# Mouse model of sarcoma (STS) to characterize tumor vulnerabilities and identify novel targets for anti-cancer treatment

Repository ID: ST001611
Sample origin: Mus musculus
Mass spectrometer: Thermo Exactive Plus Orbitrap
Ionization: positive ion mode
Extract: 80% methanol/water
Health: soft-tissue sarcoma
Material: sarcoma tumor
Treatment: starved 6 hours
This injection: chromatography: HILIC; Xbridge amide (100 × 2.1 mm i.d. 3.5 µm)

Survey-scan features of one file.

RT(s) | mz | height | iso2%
541 | 346.910 | 1.1e5 | -
541 | 782.765 | 9.9e4 | -
541 | 172.907 | 9.7e4 | -
541 | 456.831 | 9.5e4 | -
541 | 664.790 | 9.4e4 | -
541 | 667.262 | 9.4e4 | -
541 | 234.941 | 8.0e4 | -
541 | 880.740 | 7.9e4 | -
541 | 180.878 | 7.7e4 | -
541 | 760.769 | 7.5e4 | -
541 | 808.803 | 7.1e4 | -
541 | 810.763 | 7.1e4 | -
541 | 476.905 | 6.6e4 | -
541 | 800.713 | 3.8e4 | -
541 | 368.861 | 3.7e4 | -
541 | 541.758 | 3.6e4 | -
541 | 710.695 | 3.6e4 | -
541 | 322.875 | 3.4e4 | -
541 | 427.943 | 3.4e4 | -
541 | 784.762 | 2.9e4 | -
543 | 291.887 | 4.1e5 | -
543 | 136.947 | 3.8e5 | -
543 | 804.672 | 3.1e5 | -
543 | 376.825 | 3.0e5 | -
543 | 332.911 | 2.9e5 | -
543 | 617.772 | 2.5e5 | -
543 | 687.728 | 2.3e5 | -
543 | 136.932 | 1.9e5 | -
543 | 637.740 | 1.8e5 | -
543 | 722.727 | 1.8e5 | -
543 | 786.704 | 1.7e5 | -
543 | 136.922 | 1.7e5 | -
543 | 813.726 | 1.6e5 | -
543 | 737.714 | 1.5e5 | -
543 | 332.862 | 1.4e5 | -
543 | 293.885 | 1.4e5 | -
543 | 697.282 | 1.3e5 | -
543 | 883.681 | 1.3e5 | -
543 | 652.787 | 1.2e5 | -
543 | 280.865 | 1.2e5 | -
543 | 793.758 | 1.2e5 | -
543 | 319.882 | 1.2e5 | -
543 | 332.933 | 9.4e4 | -
543 | 765.240 | 8.9e4 | -
543 | 234.877 | 8.7e4 | -
543 | 669.260 | 8.6e4 | -
543 | 606.759 | 8.6e4 | -
543 | 176.862 | 6.5e4 | -
543 | 566.814 | 6.2e4 | -
543 | 166.951 | 6.1e4 | -
543 | 755.684 | 5.9e4 | -
543 | 332.696 | 3.6e4 | -
543 | 85.192 | 3.5e4 | -
544 | 686.728 | 1.3e5 | -
544 | 652.744 | 1.3e5 | -
544 | 835.691 | 1.3e5 | -
544 | 639.738 | 1.3e5 | -
544 | 136.959 | 1.3e5 | -
544 | 598.804 | 1.2e5 | -
544 | 448.760 | 1.0e5 | -
544 | 255.894 | 6.6e4 | -
544 | 855.656 | 6.5e4 | -
544 | 850.697 | 2.8e4 | -
544 | 234.799 | 2.5e4 | -
545 | 136.933 | 4.4e5 | -
545 | 373.833 | 3.4e5 | -
545 | 624.750 | 2.9e5 | -
545 | 706.695 | 2.7e5 | 96
545 | 588.752 | 1.9e5 | -
545 | 473.809 | 1.6e5 | -
545 | 222.900 | 1.6e5 | -
545 | 528.772 | 1.5e5 | -
545 | 490.884 | 1.4e5 | -
545 | 456.791 | 1.1e5 | -
545 | 136.952 | 1.1e5 | -
545 | 124.923 | 1.1e5 | -
545 | 358.814 | 1.0e5 | -
545 | 534.806 | 9.7e4 | -
545 | 94.926 | 9.4e4 | -
545 | 136.926 | 8.4e4 | -
545 | 752.720 | 7.7e4 | -
545 | 554.768 | 7.4e4 | -
545 | 436.866 | 6.6e4 | -
545 | 807.674 | 6.2e4 | -
545 | 690.721 | 6.1e4 | -
545 | 203.983 | 5.9e4 | -
545 | 458.789 | 5.8e4 | -
545 | 835.195 | 5.7e4 | -
545 | 138.931 | 5.5e4 | -
545 | 786.206 | 5.3e4 | -
545 | 533.830 | 4.9e4 | -
545 | 726.725 | 4.8e4 | -
545 | 620.272 | 4.7e4 | -
546 | 392.907 | 4.6e5 | 22
546 | 608.719 | 4.0e5 | 49
546 | 376.929 | 3.4e5 | -
546 | 138.919 | 3.3e5 | -
546 | 570.762 | 3.2e5 | -
546 | 630.782 | 3.2e5 | -
546 | 294.880 | 3.1e5 | -
546 | 526.774 | 2.8e5 | -
546 | 430.795 | 2.5e5 | -
546 | 510.742 | 2.0e5 | -
546 | 336.872 | 2.0e5 | -
546 | 532.807 | 2.0e5 | -
546 | 632.781 | 2.0e5 | -
546 | 670.735 | 1.6e5 | -
546 | 276.868 | 1.4e5 | -
546 | 768.711 | 1.3e5 | -
546 | 138.933 | 1.3e5 | -
546 | 376.807 | 1.2e5 | -
546 | 474.907 | 1.0e5 | -
546 | 756.681 | 8.2e4 | -
546 | 290.867 | 8.1e4 | -
546 | 489.839 | 7.7e4 | -
546 | 410.804 | 7.7e4 | -
546 | 136.887 | 7.6e4 | -
546 | 540.762 | 7.0e4 | -
546 | 248.933 | 6.5e4 | -
546 | 335.877 | 6.1e4 | -
546 | 702.737 | 5.5e4 | -
546 | 689.721 | 5.4e4 | -
546 | 312.828 | 5.2e4 | -
546 | 628.749 | 5.1e4 | -
546 | 196.903 | 5.1e4 | -
546 | 116.071 | 5.0e4 | -
546 | 140.918 | 4.9e4 | -
546 | 233.987 | 4.9e4 | -
546 | 432.792 | 4.3e4 | -
546 | 150.956 | 3.4e4 | -
547 | 276.851 | 2.9e5 | -
547 | 474.784 | 2.5e5 | -
547 | 572.761 | 1.7e5 | -
547 | 414.763 | 1.6e5 | -
547 | 280.950 | 1.5e5 | -
547 | 296.928 | 9.8e4 | -
547 | 572.741 | 9.3e4 | -
547 | 512.740 | 9.3e4 | -
547 | 178.865 | 8.0e4 | -
547 | 670.717 | 5.2e4 | -
547 | 196.943 | 5.2e4 | -
547 | 136.920 | 5.0e4 | -
547 | 136.963 | 4.5e4 | -
547 | 278.866 | 4.5e4 | -
547 | 476.782 | 4.3e4 | -
547 | 278.849 | 3.5e4 | -
547 | 178.951 | 3.3e4 | -
547 | 137.941 | 3.3e4 | -
548 | 412.765 | 3.6e5 | -
548 | 374.810 | 3.4e5 | -
548 | 350.896 | 1.7e5 | -
548 | 474.765 | 1.1e5 | -
548 | 632.760 | 1.0e5 | -
548 | 279.953 | 7.9e4 | -
548 | 98.926 | 7.5e4 | -
548 | 196.953 | 7.4e4 | -
548 | 634.761 | 6.3e4 | -
548 | 336.853 | 6.3e4 | -
548 | 404.751 | 6.1e4 | -
548 | 217.939 | 6.0e4 | -
548 | 176.902 | 5.9e4 | -
548 | 566.709 | 5.9e4 | -
548 | 222.824 | 5.2e4 | -
548 | 132.102 | 4.8e4 | -
548 | 592.745 | 4.7e4 | -
548 | 136.954 | 4.4e4 | -
548 | 269.945 | 4.2e4 | -
548 | 352.893 | 4.2e4 | -
548 | 512.721 | 3.9e4 | -
548 | 111.092 | 3.7e4 | -
549 | 176.886 | 1.1e5 | -
549 | 336.914 | 5.5e4 | -
549 | 201.934 | 4.4e4 | -
549 | 768.694 | 4.1e4 | -
549 | 550.678 | 4.0e4 | -
549 | 424.966 | 3.8e4 | -
549 | 90.055 | 3.7e4 | -
549 | 182.870 | 3.0e4 | -
551 | 232.842 | 4.2e5 | -
551 | 316.786 | 2.5e5 | -
551 | 232.074 | 9.0e4 | -
551 | 432.841 | 4.6e4 | -
551 | 318.784 | 4.0e4 | -
551 | 634.740 | 3.7e4 | -
551 | 244.910 | 3.6e4 | -
551 | 96.934 | 2.6e4 | -
552 | 276.832 | 2.0e5 | -
552 | 207.989 | 1.8e5 | -
552 | 252.919 | 1.6e5 | -
552 | 370.754 | 1.5e5 | -
552 | 234.840 | 1.2e5 | -
552 | 376.788 | 1.1e5 | -
552 | 194.033 | 1.0e5 | -
552 | 236.941 | 1.0e5 | -
552 | 306.775 | 1.0e5 | -
552 | 176.894 | 9.6e4 | -
552 | 414.744 | 9.0e4 | -
552 | 372.752 | 7.6e4 | -
552 | 259.985 | 6.7e4 | -
552 | 415.019 | 6.4e4 | -
